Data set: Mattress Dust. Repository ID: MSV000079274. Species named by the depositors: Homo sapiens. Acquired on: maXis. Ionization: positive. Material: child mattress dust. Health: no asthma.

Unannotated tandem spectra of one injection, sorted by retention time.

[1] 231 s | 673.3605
673.3618 100
671.2444 2

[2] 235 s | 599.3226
599.3224 100
597.3170 4

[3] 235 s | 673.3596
673.3598 100

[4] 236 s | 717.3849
717.3853 100
715.2792 4

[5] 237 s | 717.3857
717.3851 100
715.2788 4

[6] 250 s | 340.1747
337.6759 100

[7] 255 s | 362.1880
362.1873 100
245.0706 24
359.6809 24
337.6756 22
177.1093 22

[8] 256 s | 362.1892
362.1860 100
245.0653 66
209.0463 40
145.0123 35
251.0818 34
263.0769 34

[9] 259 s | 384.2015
384.2017 100
381.6961 17
321.1122 10

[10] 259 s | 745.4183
745.4175 100

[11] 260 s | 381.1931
381.1931 100
233.0672 40
277.0960 30
251.0794 28
189.0417 23
177.1141 22
196.0802 20
144.0754 19
359.1803 18
205.0908 18
218.0970 17
133.0856 16
321.1175 14
337.1646 14
262.1198 14
145.0189 14
240.1108 13
207.0497 13

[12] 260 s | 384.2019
384.2009 100
384.7001 28
